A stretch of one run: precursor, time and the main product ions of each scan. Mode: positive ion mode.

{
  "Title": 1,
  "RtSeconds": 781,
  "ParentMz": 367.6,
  "mzs": [317.6, 95.2, 71.1, 109.2, 335.6, 307.6, 69.1, 123.2, 327.6, 89.2, 121.2, 173.5, 101.2, 367.6],
  "intensities": [9999, 7094, 6782, 6528, 5478, 5248, 4724, 4201, 4174, 4123, 3938, 3615, 3613, 3503]
}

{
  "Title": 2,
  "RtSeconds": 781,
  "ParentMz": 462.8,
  "mzs": [152.2, 313.5, 311.6, 462.8, 109.2, 279.5, 95.2, 153.2, 107.2, 462.8, 123.2, 183.3, 462.7, 81.2],
  "intensities": [9999, 8720, 8149, 7182, 6127, 5366, 5336, 5034, 4116, 4021, 3913, 3891, 3847, 3610]
}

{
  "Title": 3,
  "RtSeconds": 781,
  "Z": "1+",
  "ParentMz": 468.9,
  "mzs": [89.1, 451.8, 133.2, 283.5, 452.8, 71.2, 177.3, 85.2, 257.5, 468.9, 130.2, 284.5, 239.4, 301.6],
  "intensities": [9999, 8114, 6313, 4751, 2522, 1919, 1849, 1468, 1111, 1028, 1019, 624, 494, 464]
}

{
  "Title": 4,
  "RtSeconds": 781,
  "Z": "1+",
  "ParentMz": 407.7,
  "mzs": [407.7, 89.1, 149.2, 133.2, 195.3, 71.2, 239.4, 69.1, 85.2, 407.7, 177.3, 251.3, 111.2, 167.2],
  "intensities": [9999, 3496, 3205, 1881, 1828, 1090, 879, 713, 603, 463, 386, 363, 363, 329]
}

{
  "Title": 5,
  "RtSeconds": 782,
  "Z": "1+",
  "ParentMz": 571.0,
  "mzs": [89.1, 133.2, 372.6, 371.6, 177.3, 90.2, 134.2, 373.6, 155.2, 178.3, 555.0, 173.5, 211.3, 130.2],
  "intensities": [9999, 9545, 6821, 5961, 2597, 1848, 1739, 1390, 1254, 1041, 1017, 980, 964, 949]
}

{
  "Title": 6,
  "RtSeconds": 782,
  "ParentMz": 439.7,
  "mzs": [439.7, 239.4, 89.1, 240.4, 133.2, 379.7, 90.2, 134.2, 422.8, 95.2, 109.2, 81.2, 177.3, 69.1],
  "intensities": [9999, 8544, 6972, 6767, 5434, 2107, 1588, 1579, 1098, 949, 906, 759, 732, 724]
}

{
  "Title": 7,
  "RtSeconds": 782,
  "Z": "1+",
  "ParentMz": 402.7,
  "mzs": [321.6, 353.6, 303.5, 307.6, 371.6, 109.2, 322.6, 293.5, 95.2, 354.6, 275.5, 81.2, 335.6, 385.7],
  "intensities": [9999, 7465, 4008, 3310, 2178, 1916, 1893, 1822, 1816, 1611, 1516, 1451, 1144, 1100]
}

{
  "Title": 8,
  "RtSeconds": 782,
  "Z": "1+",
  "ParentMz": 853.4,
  "mzs": [593.1, 592.1, 313.6, 353.6, 183.3, 314.6, 251.5, 173.5, 354.6, 279.5, 169.3, 95.2, 539.8, 109.2],
  "intensities": [9999, 9281, 4997, 2900, 2676, 2004, 1542, 1286, 1193, 1071, 712, 699, 636, 543]
}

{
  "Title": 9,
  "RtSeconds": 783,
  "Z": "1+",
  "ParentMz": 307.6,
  "mzs": [307.5, 81.2, 95.2, 109.2, 69.1, 83.2, 123.2, 67.1, 121.2, 135.3, 107.2, 307.6, 125.2, 261.5],
  "intensities": [9999, 9589, 9174, 7929, 7001, 4960, 4699, 4321, 4228, 4184, 3764, 3562, 3257, 3225]
}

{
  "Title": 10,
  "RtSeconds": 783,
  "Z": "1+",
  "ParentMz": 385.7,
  "mzs": [385.7, 321.6, 303.5, 95.2, 109.2, 81.2, 307.6, 123.2, 293.5, 353.6, 135.3, 322.6, 121.2, 275.5],
  "intensities": [9999, 3989, 2085, 1636, 1592, 1557, 1249, 1031, 915, 843, 808, 777, 769, 688]
}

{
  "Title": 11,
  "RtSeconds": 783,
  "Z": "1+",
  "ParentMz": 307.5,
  "mzs": [307.5, 95.2, 81.2, 109.2, 69.1, 83.2, 307.6, 123.2, 67.1, 275.5, 121.2, 125.2, 107.2, 135.3],
  "intensities": [9999, 7504, 6982, 5414, 4284, 3708, 3257, 3044, 2937, 2734, 2700, 2610, 2433, 2370]
}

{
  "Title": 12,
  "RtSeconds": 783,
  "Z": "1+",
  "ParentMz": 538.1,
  "mzs": [282.6, 299.6, 281.6, 538.1, 283.6, 537.9, 300.6, 95.2],
  "intensities": [9999, 3786, 3427, 3225, 2534, 859, 833, 337]
}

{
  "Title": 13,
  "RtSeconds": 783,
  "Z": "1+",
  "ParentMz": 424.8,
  "mzs": [407.7, 89.1, 133.2, 239.4, 408.7, 71.2, 85.2, 177.3, 130.2, 257.5, 151.2, 195.3, 301.6, 240.4],
  "intensities": [9999, 9037, 5673, 3967, 2123, 1903, 1598, 1251, 925, 844, 449, 437, 399, 342]
}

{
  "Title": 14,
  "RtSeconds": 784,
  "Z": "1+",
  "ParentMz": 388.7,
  "mzs": [307.5, 325.6, 339.6, 308.5, 289.5, 279.5, 326.6, 237.5, 95.2, 109.2, 340.6, 135.3, 81.2, 121.2],
  "intensities": [9999, 6142, 2519, 2126, 2065, 1842, 1089, 1065, 879, 663, 654, 592, 584, 538]
}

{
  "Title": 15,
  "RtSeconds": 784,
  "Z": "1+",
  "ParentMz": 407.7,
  "mzs": [407.7, 89.1, 133.2, 71.2, 149.2, 195.3, 239.4, 215.3, 85.2, 216.3, 407.7, 177.3, 246.4, 69.1],
  "intensities": [9999, 7421, 3872, 1991, 1669, 1589, 1471, 1145, 1118, 1109, 966, 718, 679, 552]
}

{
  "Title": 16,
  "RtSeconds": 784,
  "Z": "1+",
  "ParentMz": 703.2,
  "mzs": [133.2, 89.1, 503.8, 703.2, 177.3, 504.8, 130.2, 87.1, 134.2, 221.4, 283.5, 131.2, 459.7, 90.2],
  "intensities": [9999, 9911, 7367, 4682, 3325, 2398, 878, 842, 656, 613, 511, 498, 390, 365]
}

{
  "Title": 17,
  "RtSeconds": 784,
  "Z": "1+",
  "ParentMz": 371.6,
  "mzs": [307.5, 321.6, 325.6, 95.2, 289.5, 109.2, 81.2, 303.5, 279.5, 308.5, 121.2, 135.3, 305.6, 133.2],
  "intensities": [9999, 6103, 4943, 4421, 3994, 3291, 2946, 2676, 2481, 2318, 1926, 1899, 1869, 1806]
}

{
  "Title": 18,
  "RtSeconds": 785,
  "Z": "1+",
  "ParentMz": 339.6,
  "mzs": [307.5, 69.1, 275.5, 81.2, 95.2, 67.1, 137.2, 101.2, 279.5, 109.2, 135.3, 93.2, 177.3, 308.5],
  "intensities": [9999, 5458, 3647, 3603, 3159, 2705, 2590, 2347, 1810, 1787, 1741, 1719, 1703, 1649]
}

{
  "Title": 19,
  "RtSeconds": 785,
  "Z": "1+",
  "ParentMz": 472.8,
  "mzs": [391.7, 405.7, 373.6, 423.7, 173.5, 345.6, 109.2, 95.2, 424.7, 81.2, 392.7, 406.7, 437.8, 121.2],
  "intensities": [9999, 9013, 8398, 7187, 4162, 3864, 2998, 2778, 2690, 2678, 2563, 2167, 2103, 2030]
}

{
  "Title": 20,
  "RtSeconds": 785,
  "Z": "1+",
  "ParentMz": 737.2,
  "mzs": [313.6, 539.9, 301.5, 245.4, 540.9, 314.6, 173.5, 227.4, 121.2, 302.5, 163.3, 95.2, 181.3, 139.3],
  "intensities": [9999, 5981, 4250, 2395, 2235, 2120, 1689, 823, 709, 590, 564, 470, 365, 330]
}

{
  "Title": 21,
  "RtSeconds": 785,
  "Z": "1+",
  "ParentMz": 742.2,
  "mzs": [742.2, 497.8, 267.4, 498.8, 485.7, 341.6, 313.6, 173.5, 133.2, 235.4, 109.2, 155.6, 193.3, 243.3],
  "intensities": [9999, 1411, 528, 494, 435, 264, 263, 219, 188, 188, 179, 177, 175, 169]
}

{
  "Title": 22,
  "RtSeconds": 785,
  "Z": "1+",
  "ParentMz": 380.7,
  "mzs": [89.1, 363.7, 195.3, 133.2, 71.2, 364.7, 85.2, 177.3, 130.2, 151.2, 107.2, 257.5, 196.3, 73.1],
  "intensities": [9999, 9472, 5712, 4721, 2710, 2258, 1643, 1128, 992, 785, 605, 550, 415, 387]
}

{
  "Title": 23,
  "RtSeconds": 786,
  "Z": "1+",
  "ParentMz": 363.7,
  "mzs": [89.1, 133.2, 195.3, 71.2, 85.2, 363.7, 177.3, 151.2, 107.2, 173.5, 90.2],
  "intensities": [9999, 3557, 3169, 2279, 1572, 1461, 774, 727, 433, 393, 339]
}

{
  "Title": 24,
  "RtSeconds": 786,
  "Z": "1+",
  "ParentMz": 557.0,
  "mzs": [89.1, 371.6, 133.2, 557.0, 177.3, 372.6, 540.0, 541.0, 327.5, 87.1, 221.4, 130.2, 134.2, 90.2],
  "intensities": [9999, 9355, 9086, 3239, 2871, 2014, 1267, 827, 725, 523, 516, 513, 505, 494]
}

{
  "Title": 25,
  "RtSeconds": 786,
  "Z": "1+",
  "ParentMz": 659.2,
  "mzs": [133.2, 89.1, 459.7, 659.2, 177.3, 460.7, 130.2, 87.1, 134.2, 221.4, 131.2, 415.7, 283.5, 90.2],
  "intensities": [9999, 9696, 9076, 4721, 2951, 1913, 910, 732, 584, 560, 475, 463, 363, 352]
}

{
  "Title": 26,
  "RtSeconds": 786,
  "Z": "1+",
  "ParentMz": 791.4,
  "mzs": [133.2, 89.1, 591.9, 791.4, 592.9, 177.3, 173.5, 87.1, 221.4, 131.2, 134.2, 90.2, 175.3, 130.2],
  "intensities": [9999, 8144, 6782, 6420, 3720, 3576, 3567, 1097, 744, 729, 529, 527, 518, 481]
}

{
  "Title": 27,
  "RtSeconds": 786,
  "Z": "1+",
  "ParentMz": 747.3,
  "mzs": [89.1, 133.2, 547.9, 747.3, 177.3, 548.9, 87.1, 221.4, 134.2, 131.2, 175.3, 90.2, 283.5, 503.8],
  "intensities": [9999, 8344, 6752, 6093, 3056, 2219, 1230, 626, 576, 564, 436, 421, 395, 359]
}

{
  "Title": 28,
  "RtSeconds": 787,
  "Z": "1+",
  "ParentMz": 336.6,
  "mzs": [89.1, 151.2, 319.6, 133.2, 71.2, 85.2, 130.2, 320.6, 257.5, 107.2, 152.3, 90.2],
  "intensities": [9999, 8603, 4606, 3264, 2798, 2126, 1154, 852, 412, 386, 335, 320]
}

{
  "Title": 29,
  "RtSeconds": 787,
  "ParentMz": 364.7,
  "mzs": [185.3, 89.1, 133.2, 151.2, 71.2, 90.2, 195.3, 85.2, 134.2, 196.3, 173.5, 333.6, 186.3, 109.2],
  "intensities": [9999, 9589, 3347, 3029, 2697, 2234, 1725, 1410, 1271, 1251, 1211, 1117, 1050, 995]
}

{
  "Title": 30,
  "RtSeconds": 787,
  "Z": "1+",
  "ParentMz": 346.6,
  "mzs": [346.6, 300.6, 328.6, 301.6, 329.6, 185.3, 310.6, 346.7, 95.2, 315.5, 109.2, 346.6, 346.7, 173.5],
  "intensities": [9999, 6655, 6371, 1252, 1221, 989, 809, 502, 378, 375, 345, 331, 293, 262]
}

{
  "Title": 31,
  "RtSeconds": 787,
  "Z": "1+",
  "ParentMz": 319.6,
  "mzs": [89.1, 151.2, 71.2, 133.2, 85.2, 130.2, 107.2],
  "intensities": [9999, 4411, 3388, 2397, 2104, 1000, 378]
}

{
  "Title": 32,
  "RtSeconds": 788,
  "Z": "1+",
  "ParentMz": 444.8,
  "mzs": [444.8, 377.6, 345.6, 134.2, 109.2, 279.5, 95.2, 395.7, 81.2, 335.6, 123.2, 135.3, 413.7, 303.5],
  "intensities": [9999, 9638, 9086, 7001, 4130, 4047, 3957, 3440, 3100, 3010, 2981, 2915, 2915, 2805]
}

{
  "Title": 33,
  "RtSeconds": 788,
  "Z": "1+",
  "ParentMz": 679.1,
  "mzs": [481.8, 311.6, 149.2, 482.8, 245.4, 173.5, 313.6, 243.4, 312.6, 387.5, 109.2, 388.5, 150.2, 95.2],
  "intensities": [9999, 9062, 8075, 4416, 4150, 3945, 2859, 2585, 2141, 1496, 1412, 1258, 1147, 1128]
}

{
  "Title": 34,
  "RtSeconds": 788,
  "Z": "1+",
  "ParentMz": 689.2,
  "mzs": [89.1, 133.2, 503.8, 689.2, 177.3, 504.8, 284.6, 173.5, 689.1, 83.2, 95.2, 146.9, 87.1, 146.8],
  "intensities": [9999, 9750, 5156, 4213, 2893, 1234, 1136, 1020, 994, 937, 900, 897, 876, 846]
}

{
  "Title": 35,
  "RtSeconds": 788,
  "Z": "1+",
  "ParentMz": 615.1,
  "mzs": [133.2, 415.7, 89.1, 615.1, 177.3, 416.7, 130.2, 221.4, 134.2, 87.1, 371.6, 327.5, 131.2, 90.2],
  "intensities": [9999, 9989, 9687, 4299, 2866, 2202, 1020, 748, 560, 533, 511, 505, 390, 377]
}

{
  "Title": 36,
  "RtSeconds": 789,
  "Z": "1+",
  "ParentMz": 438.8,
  "mzs": [239.4, 89.1, 133.2, 240.4, 422.8, 134.2, 90.2, 109.2, 71.2, 95.2, 81.2, 85.2, 135.3, 177.3],
  "intensities": [9999, 9384, 6928, 6904, 3838, 2136, 1858, 1720, 1712, 1599, 1284, 1084, 1045, 1038]
}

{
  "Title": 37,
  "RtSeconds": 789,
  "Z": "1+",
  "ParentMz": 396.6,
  "mzs": [396.8, 95.2, 245.5, 81.2, 109.2, 69.1, 97.2, 263.5, 83.2, 396.6, 121.2, 365.6, 107.2, 123.2],
  "intensities": [9999, 3674, 2888, 2700, 2658, 2632, 2551, 2419, 2315, 2015, 1792, 1777, 1647, 1492]
}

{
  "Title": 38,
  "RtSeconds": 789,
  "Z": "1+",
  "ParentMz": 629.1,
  "mzs": [89.1, 415.7, 133.2, 629.1, 177.3, 173.5, 173.5, 416.7, 109.2, 593.9, 147.3, 95.2, 87.1, 155.3],
  "intensities": [9999, 8378, 8153, 4853, 3591, 2088, 1960, 1920, 1117, 980, 955, 931, 917, 848]
}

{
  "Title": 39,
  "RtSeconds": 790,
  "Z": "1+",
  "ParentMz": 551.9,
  "mzs": [551.9, 551.9, 163.2, 109.2, 517.9, 121.2, 552.2, 95.2, 133.2, 107.2, 503.8, 81.2, 551.9, 125.2],
  "intensities": [9999, 2030, 1533, 1262, 1022, 1005, 941, 915, 889, 887, 884, 868, 793, 773]
}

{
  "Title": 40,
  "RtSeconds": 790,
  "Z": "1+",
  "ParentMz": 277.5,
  "mzs": [277.5, 93.2, 107.2, 81.2, 67.1, 79.1, 149.3, 135.3, 95.2, 161.3, 147.3, 91.1, 69.1, 105.2],
  "intensities": [9999, 3037, 2026, 1767, 1640, 1321, 1234, 1199, 1193, 1163, 1146, 1127, 1093, 1052]
}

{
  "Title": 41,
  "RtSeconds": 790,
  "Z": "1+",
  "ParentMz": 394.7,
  "mzs": [195.3, 89.1, 196.3, 109.2, 95.2, 133.2, 378.7, 81.2, 83.2, 69.1, 245.5, 97.2, 263.5, 165.3],
  "intensities": [9999, 7114, 6181, 4763, 4585, 4362, 3908, 3650, 3186, 3176, 3069, 3044, 2937, 2433]
}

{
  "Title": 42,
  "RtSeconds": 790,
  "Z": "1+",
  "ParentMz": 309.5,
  "mzs": [277.5, 151.3, 81.2, 93.2, 95.1, 107.2, 69.1, 67.1, 203.3, 161.3, 81.1, 105.2, 125.2, 79.1],
  "intensities": [9999, 2416, 1964, 1948, 1937, 1899, 1723, 1586, 1472, 1435, 1339, 1199, 1186, 1032]
}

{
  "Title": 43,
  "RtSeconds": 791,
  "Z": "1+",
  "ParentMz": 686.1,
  "mzs": [686.1, 497.8, 429.6, 498.8, 173.5, 313.6, 109.2, 95.2, 173.5, 81.2, 211.3, 185.2, 430.6, 85.1],
  "intensities": [9999, 1528, 657, 543, 378, 247, 145, 128, 123, 109, 108, 108, 103, 103]
}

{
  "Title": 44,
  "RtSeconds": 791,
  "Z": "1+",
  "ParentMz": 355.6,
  "mzs": [355.6, 305.6, 115.2, 145.2, 113.2, 95.2, 323.6, 226.4, 81.2, 144.3, 355.6, 109.2, 277.5, 200.4],
  "intensities": [9999, 7948, 4065, 3264, 3039, 2385, 1936, 1836, 1815, 1671, 1578, 1572, 1461, 1455]
}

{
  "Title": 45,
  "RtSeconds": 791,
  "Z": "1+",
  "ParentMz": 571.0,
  "mzs": [371.6, 89.1, 133.2, 571.0, 177.3, 372.6, 130.2, 283.5, 221.4, 134.2, 327.5, 87.1, 90.2],
  "intensities": [9999, 8534, 8285, 2585, 2391, 2195, 902, 618, 600, 559, 502, 391, 337]
}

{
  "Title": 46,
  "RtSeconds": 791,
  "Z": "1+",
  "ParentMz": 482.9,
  "mzs": [283.5, 89.1, 133.2, 177.3, 284.5, 163.2, 285.5, 465.8, 149.2, 482.9, 299.5, 195.3, 239.4, 105.1],
  "intensities": [9999, 7099, 4992, 1709, 1583, 1278, 954, 686, 554, 486, 435, 427, 414, 410]
}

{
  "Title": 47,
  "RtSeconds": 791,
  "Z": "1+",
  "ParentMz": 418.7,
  "mzs": [203.3, 245.4, 387.7, 125.2, 231.4, 217.4, 149.3, 97.2, 185.3, 167.3, 139.2, 107.2, 189.3, 135.3],
  "intensities": [9999, 8012, 4970, 4348, 3715, 3342, 2688, 2505, 2311, 1999, 1631, 1598, 1562, 1487]
}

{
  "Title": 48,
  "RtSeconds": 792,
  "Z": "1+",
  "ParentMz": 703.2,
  "mzs": [89.1, 133.2, 503.8, 703.2, 177.3, 504.8, 87.1, 130.2, 221.4, 90.2, 134.2, 131.2, 459.7, 173.5],
  "intensities": [9999, 9638, 7074, 4643, 2939, 2146, 1007, 928, 616, 510, 504, 483, 455, 315]
}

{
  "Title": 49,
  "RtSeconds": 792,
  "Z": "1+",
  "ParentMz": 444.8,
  "mzs": [444.8, 134.2, 384.7, 279.5, 127.2, 109.2, 95.2, 81.2, 377.6, 135.3, 413.7, 395.7, 173.3, 123.2],
  "intensities": [9999, 6410, 3852, 2425, 2357, 2275, 1894, 1883, 1692, 1515, 1466, 1439, 1307, 1266]
}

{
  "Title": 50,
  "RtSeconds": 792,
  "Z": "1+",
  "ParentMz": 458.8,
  "mzs": [359.6, 391.7, 377.6, 229.4, 331.6, 360.6, 409.7, 109.2, 95.2, 427.7, 147.3, 349.6, 81.2, 123.2],
  "intensities": [9999, 6757, 4096, 3676, 2929, 2553, 2522, 2392, 2376, 2013, 1819, 1815, 1804, 1727]
}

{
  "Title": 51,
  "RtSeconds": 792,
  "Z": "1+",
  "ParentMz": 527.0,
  "mzs": [327.5, 89.1, 133.2, 527.0, 328.5, 177.3, 270.5, 527.0, 283.5, 130.2, 283.5, 134.2, 90.2, 221.4],
  "intensities": [9999, 7514, 7167, 3476, 2069, 1866, 1584, 1522, 1293, 723, 554, 529, 420, 411]
}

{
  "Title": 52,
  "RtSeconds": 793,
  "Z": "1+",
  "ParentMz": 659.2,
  "mzs": [89.1, 133.2, 459.7, 659.2, 177.3, 460.7, 87.1, 221.4, 134.2, 90.2, 173.5, 415.7],
  "intensities": [9999, 8817, 6957, 4201, 2939, 1774, 760, 549, 440, 400, 330, 327]
}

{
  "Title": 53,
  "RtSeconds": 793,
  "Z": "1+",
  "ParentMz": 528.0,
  "mzs": [89.1, 133.2, 328.5, 327.5, 528.0, 134.2, 528.0, 329.5, 90.2, 177.3, 284.5, 271.6, 270.5, 283.5],
  "intensities": [9999, 8344, 7880, 6996, 5248, 2218, 2159, 1875, 1776, 1728, 1193, 970, 861, 834]
}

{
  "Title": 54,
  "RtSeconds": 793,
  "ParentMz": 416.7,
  "mzs": [367.6, 321.6, 335.6, 317.6, 95.2, 349.6, 109.2, 307.6, 81.2, 123.2, 289.5, 97.2, 353.6, 331.6],
  "intensities": [9999, 8632, 6381, 6122, 5224, 4772, 4245, 3830, 2946, 2925, 2558, 2433, 2362, 2272]
}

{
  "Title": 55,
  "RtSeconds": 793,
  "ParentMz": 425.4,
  "mzs": [425.4, 239.4, 89.1, 240.4, 133.2, 425.7, 425.7, 408.7, 69.1, 173.5, 250.4, 383.3, 247.4, 109.2],
  "intensities": [9999, 1248, 1038, 976, 835, 479, 401, 379, 375, 359, 355, 336, 298, 295]
}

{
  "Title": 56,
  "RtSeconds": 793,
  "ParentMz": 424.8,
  "mzs": [239.4, 89.1, 133.2, 407.7, 424.7, 177.3, 240.4, 195.3, 151.2, 71.2, 149.2, 173.5, 95.2, 69.1],
  "intensities": [9999, 6557, 5000, 1527, 1113, 864, 849, 750, 572, 497, 435, 433, 375, 331]
}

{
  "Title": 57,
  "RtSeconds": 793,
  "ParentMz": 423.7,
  "mzs": [423.7, 239.4, 89.1, 133.2, 423.4, 423.7, 407.7, 423.6, 149.2, 109.2, 177.3, 391.7, 195.3, 71.2],
  "intensities": [9999, 6264, 3430, 2925, 1606, 1194, 1030, 982, 791, 578, 518, 515, 470, 467]
}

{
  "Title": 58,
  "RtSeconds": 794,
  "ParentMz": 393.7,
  "mzs": [195.3, 393.7, 89.1, 133.2, 117.2, 377.7, 69.1, 151.2, 177.3, 71.2, 173.5, 199.3, 107.2, 223.3],
  "intensities": [9999, 6327, 4606, 2968, 1140, 924, 737, 671, 535, 487, 391, 385, 384, 330]
}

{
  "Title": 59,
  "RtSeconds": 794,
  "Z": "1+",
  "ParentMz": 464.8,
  "mzs": [229.4, 303.5, 230.4, 89.1, 257.4, 283.5, 133.2, 215.3, 464.8, 125.2, 335.5],
  "intensities": [9999, 1459, 1189, 966, 822, 637, 559, 502, 440, 422, 418]
}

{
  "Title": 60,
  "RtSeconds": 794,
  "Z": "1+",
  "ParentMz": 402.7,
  "mzs": [307.6, 353.6, 321.6, 303.5, 339.6, 95.2, 275.5, 81.2, 109.2, 293.5, 308.6, 277.5, 135.3, 354.6],
  "intensities": [9999, 8734, 8236, 6659, 6298, 5771, 4604, 4362, 3076, 2844, 2228, 2102, 2025, 1894]
}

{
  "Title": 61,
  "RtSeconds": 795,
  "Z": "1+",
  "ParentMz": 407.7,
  "mzs": [407.7, 195.3, 149.2, 129.2, 89.1, 133.2, 69.1, 71.2, 173.5, 95.2, 391.7, 375.6, 87.1, 389.7],
  "intensities": [9999, 2773, 2683, 2131, 1548, 912, 906, 773, 414, 359, 260, 250, 249, 241]
}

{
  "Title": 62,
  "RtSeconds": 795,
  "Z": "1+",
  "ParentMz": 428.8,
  "mzs": [189.3, 379.7, 205.4, 149.3, 109.2, 83.2, 95.2, 81.2, 223.4, 123.2, 329.6, 347.6, 411.7, 361.6],
  "intensities": [9999, 7758, 7236, 6952, 6118, 5190, 5126, 4946, 4875, 4826, 4336, 4299, 4287, 4226]
}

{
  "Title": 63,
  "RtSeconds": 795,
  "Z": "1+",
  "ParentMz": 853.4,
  "mzs": [593.1, 592.1, 313.6, 353.6, 183.3, 251.5, 279.5, 314.6, 354.6, 173.5, 95.2, 169.3, 539.8, 280.5],
  "intensities": [9999, 8656, 5761, 2479, 2331, 1898, 1861, 1518, 1111, 691, 677, 669, 562, 543]
}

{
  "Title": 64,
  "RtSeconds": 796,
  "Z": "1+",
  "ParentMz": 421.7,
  "mzs": [421.7, 89.1, 239.4, 133.2, 195.3, 109.2, 421.7, 173.5, 87.1, 95.2, 177.3, 113.2, 127.2, 71.2],
  "intensities": [9999, 4655, 3403, 3337, 1003, 494, 489, 480, 433, 388, 388, 381, 347, 338]
}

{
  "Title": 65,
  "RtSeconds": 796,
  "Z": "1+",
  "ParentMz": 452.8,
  "mzs": [239.4, 89.1, 133.2, 240.4, 253.4, 177.3, 435.8, 421.7, 195.3, 109.2, 95.2, 121.2, 452.8, 71.2],
  "intensities": [9999, 5961, 4716, 827, 721, 697, 637, 633, 543, 530, 453, 449, 447, 434]
}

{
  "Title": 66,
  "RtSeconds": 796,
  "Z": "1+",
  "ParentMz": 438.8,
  "mzs": [239.4, 89.1, 133.2, 240.4, 177.3, 151.2, 195.3, 130.2],
  "intensities": [9999, 4585, 3974, 844, 709, 465, 413, 396]
}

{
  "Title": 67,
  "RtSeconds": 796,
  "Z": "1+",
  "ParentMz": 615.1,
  "mzs": [415.7, 89.1, 133.2, 615.1, 177.3, 416.7, 221.4, 371.6, 134.2, 87.1, 598.0, 327.5, 90.2, 131.2],
  "intensities": [9999, 9555, 8842, 4585, 2893, 2003, 709, 579, 506, 504, 470, 364, 335, 327]
}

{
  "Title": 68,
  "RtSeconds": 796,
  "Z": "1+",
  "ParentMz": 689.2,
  "mzs": [689.2, 284.6, 460.8, 89.1, 133.2, 266.5, 461.8, 285.6, 503.8, 513.0, 95.2, 495.0, 326.6, 109.2],
  "intensities": [9999, 9345, 5961, 2839, 2347, 1982, 1892, 1776, 1485, 1401, 1181, 1133, 1121, 948]
}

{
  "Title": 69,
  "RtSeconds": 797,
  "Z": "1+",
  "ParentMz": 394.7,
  "mzs": [195.3, 89.1, 133.2, 196.3, 177.3, 151.2, 130.2, 107.2],
  "intensities": [9999, 4333, 2780, 717, 558, 555, 424, 357]
}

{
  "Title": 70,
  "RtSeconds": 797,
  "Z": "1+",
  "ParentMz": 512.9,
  "mzs": [327.5, 89.1, 133.2, 177.3, 328.5, 512.9, 495.9, 283.5, 513.0, 109.2, 134.2, 239.4, 95.2, 512.8],
  "intensities": [9999, 8578, 7402, 2248, 2157, 1183, 896, 888, 715, 626, 568, 543, 538, 536]
}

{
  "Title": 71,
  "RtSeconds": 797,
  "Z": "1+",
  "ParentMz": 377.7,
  "mzs": [195.3, 89.1, 133.2, 151.2, 196.3, 177.3, 377.6, 107.2, 87.1, 130.2, 345.6, 71.2],
  "intensities": [9999, 9901, 5073, 1125, 901, 897, 775, 655, 561, 493, 375, 300]
}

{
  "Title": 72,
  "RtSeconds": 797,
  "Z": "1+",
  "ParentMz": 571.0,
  "mzs": [89.1, 133.2, 372.6, 371.6, 177.3, 134.2, 373.6, 90.2, 178.3, 130.2, 555.0, 173.5, 283.5, 87.1],
  "intensities": [9999, 8656, 7050, 5458, 2329, 2191, 1816, 1689, 981, 853, 509, 501, 489, 460]
}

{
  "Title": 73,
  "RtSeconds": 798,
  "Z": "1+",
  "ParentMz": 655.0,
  "mzs": [637.9, 581.8, 638.9, 525.7, 582.8, 393.5, 337.4, 526.7, 469.6, 655.1, 121.2, 239.3],
  "intensities": [9999, 9169, 4223, 3376, 2727, 1291, 1219, 799, 617, 337, 318, 308]
}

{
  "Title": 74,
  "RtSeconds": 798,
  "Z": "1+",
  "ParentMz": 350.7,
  "mzs": [151.2, 89.1, 117.2, 133.2, 291.6, 71.2, 130.2, 83.2, 179.3, 69.1, 97.2, 152.3, 273.5, 85.2],
  "intensities": [9999, 5707, 1882, 1041, 680, 679, 632, 534, 534, 506, 503, 482, 472, 459]
}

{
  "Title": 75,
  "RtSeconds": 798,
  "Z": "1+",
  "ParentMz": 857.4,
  "mzs": [313.6, 259.4, 497.9, 498.9, 314.6, 632.1, 260.4, 173.5, 203.3, 227.4, 125.2, 189.3, 319.5, 171.3],
  "intensities": [9999, 6054, 5580, 4714, 3803, 3342, 1455, 1178, 1174, 1019, 914, 710, 655, 540]
}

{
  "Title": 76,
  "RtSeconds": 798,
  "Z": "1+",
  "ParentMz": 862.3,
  "mzs": [862.3, 660.0, 661.0, 605.8, 700.1, 606.8, 701.1, 497.8, 443.6, 95.9, 405.5, 173.5, 95.9, 95.8],
  "intensities": [9999, 2551, 1695, 1209, 758, 654, 630, 535, 501, 411, 387, 310, 296, 254]
}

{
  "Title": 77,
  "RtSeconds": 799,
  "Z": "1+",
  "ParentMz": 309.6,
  "mzs": [69.1, 83.2, 97.2, 95.2, 109.2, 123.2, 81.2, 111.2, 71.2, 273.5, 161.3, 291.6, 249.5, 147.3],
  "intensities": [9999, 9691, 7568, 6513, 6142, 5043, 4716, 4470, 3972, 3940, 3420, 2998, 2993, 2820]
}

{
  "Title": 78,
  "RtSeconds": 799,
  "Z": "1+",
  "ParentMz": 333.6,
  "mzs": [89.1, 151.2, 133.2, 71.2, 117.2, 333.6, 305.6, 165.2, 107.2, 85.2, 302.5, 59.1, 130.2, 273.5],
  "intensities": [9999, 8319, 1459, 1426, 1110, 1073, 890, 799, 753, 745, 624, 559, 501, 391]
}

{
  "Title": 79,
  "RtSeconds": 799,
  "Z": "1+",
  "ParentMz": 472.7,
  "mzs": [440.7, 236.3, 176.2, 144.2, 441.7, 222.3, 109.2, 391.7, 95.2, 135.1, 178.2, 380.6, 405.7, 373.6],
  "intensities": [9999, 6591, 5580, 4653, 2885, 1811, 1035, 997, 992, 989, 941, 910, 857, 843]
}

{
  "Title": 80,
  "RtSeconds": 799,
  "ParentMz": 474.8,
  "mzs": [109.2, 173.5, 375.7, 442.7, 95.2, 144.2, 81.2, 121.2, 407.7, 83.2, 135.3, 357.6, 474.8, 178.2],
  "intensities": [9999, 9701, 9579, 8466, 8061, 7568, 6518, 6474, 5620, 5175, 4990, 4777, 4763, 4589]
}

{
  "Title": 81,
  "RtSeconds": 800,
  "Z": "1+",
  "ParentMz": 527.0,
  "mzs": [327.5, 133.2, 89.1, 328.5, 177.3, 527.0, 527.0, 130.2, 509.9, 283.5, 134.2, 526.8, 239.4, 221.4],
  "intensities": [9999, 7045, 6738, 1998, 1980, 1722, 780, 620, 616, 525, 468, 424, 378, 375]
}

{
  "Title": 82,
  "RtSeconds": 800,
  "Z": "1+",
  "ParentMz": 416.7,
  "mzs": [336.6, 368.7, 318.6, 322.6, 201.3, 109.2, 401.6, 111.2, 81.2, 129.2, 95.2, 143.2, 290.5, 308.6],
  "intensities": [9999, 7582, 4536, 2946, 2605, 2220, 2118, 1908, 1651, 1644, 1642, 1638, 1416, 1390]
}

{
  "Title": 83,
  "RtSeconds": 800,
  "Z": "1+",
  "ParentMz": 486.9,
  "mzs": [419.7, 405.7, 387.7, 437.8, 359.7, 109.2, 95.2, 420.7, 121.2, 438.8, 391.7, 81.2, 123.2, 388.7],
  "intensities": [9999, 9491, 7675, 7367, 6899, 4196, 3864, 3713, 3630, 3586, 3508, 3169, 2990, 2602]
}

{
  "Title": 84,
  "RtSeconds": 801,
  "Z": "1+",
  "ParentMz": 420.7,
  "mzs": [229.4, 259.4, 230.4, 89.1, 239.4, 291.5, 125.2, 203.3, 133.2, 215.3, 97.2, 260.4, 271.5],
  "intensities": [9999, 3403, 956, 907, 813, 712, 695, 624, 599, 539, 406, 369, 312]
}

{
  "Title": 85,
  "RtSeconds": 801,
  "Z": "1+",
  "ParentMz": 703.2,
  "mzs": [703.2, 284.6, 89.1, 133.2, 474.8, 503.8, 513.0, 177.3, 285.6, 266.5, 475.8, 326.6, 504.8, 173.5],
  "intensities": [9999, 8329, 6703, 5947, 4030, 2793, 1682, 1546, 1546, 1476, 1299, 1124, 1111, 931]
}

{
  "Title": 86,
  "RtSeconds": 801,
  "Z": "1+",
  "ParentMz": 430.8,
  "mzs": [381.7, 109.2, 335.6, 349.6, 331.6, 363.6, 95.2, 321.6, 123.2, 345.6, 81.2, 135.3, 151.3, 353.7],
  "intensities": [9999, 5903, 5844, 5449, 5073, 4770, 4304, 4235, 3418, 3134, 2929, 2634, 2634, 2455]
}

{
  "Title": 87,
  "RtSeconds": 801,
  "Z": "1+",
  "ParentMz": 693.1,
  "mzs": [311.6, 259.4, 495.9, 312.6, 496.9, 203.3, 125.2, 260.4, 227.4, 189.3, 97.2, 173.5, 107.2, 171.3],
  "intensities": [9999, 5649, 5512, 2427, 2193, 1529, 1174, 888, 760, 715, 705, 523, 405, 315]
}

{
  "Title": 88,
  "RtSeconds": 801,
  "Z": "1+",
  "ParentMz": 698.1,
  "mzs": [698.1, 495.8, 443.6, 496.8, 173.5, 698.0, 311.6, 225.3, 444.6, 95.2, 698.0, 85.1, 535.9, 698.0],
  "intensities": [9999, 1667, 635, 527, 327, 215, 162, 155, 154, 126, 98, 81, 74, 69]
}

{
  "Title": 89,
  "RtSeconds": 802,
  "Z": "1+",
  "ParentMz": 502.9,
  "mzs": [453.8, 283.5, 308.6, 421.7, 95.2, 403.7, 241.4, 255.4, 81.2, 121.2, 251.4, 109.2, 435.8, 389.7],
  "intensities": [9999, 9569, 8676, 8378, 8139, 8017, 7455, 6899, 5986, 5942, 5883, 5698, 5639, 5527]
}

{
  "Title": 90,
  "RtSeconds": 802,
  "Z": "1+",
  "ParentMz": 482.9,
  "mzs": [283.5, 89.1, 133.2, 177.3, 284.5, 465.8, 482.9, 130.2, 195.3, 239.4],
  "intensities": [9999, 6313, 5239, 1627, 1443, 658, 632, 568, 446, 439]
}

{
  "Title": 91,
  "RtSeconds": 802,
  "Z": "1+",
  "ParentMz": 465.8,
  "mzs": [465.8, 89.1, 133.2, 283.5, 239.4, 425.4, 109.2, 177.3, 95.2, 81.2, 433.7, 107.2, 71.2, 83.2],
  "intensities": [9999, 9115, 7065, 6069, 4831, 4284, 2358, 1559, 1406, 1244, 1200, 1176, 1056, 1054]
}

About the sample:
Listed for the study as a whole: Synechococcus, environmental samples
Instrument: Orbitrap ID-X
Method: Orbitrap ID-X, positive mode, MS2
Extract: PPL solid-phase extraction
Data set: DOM Interlab-LCMS 2021 - lab13
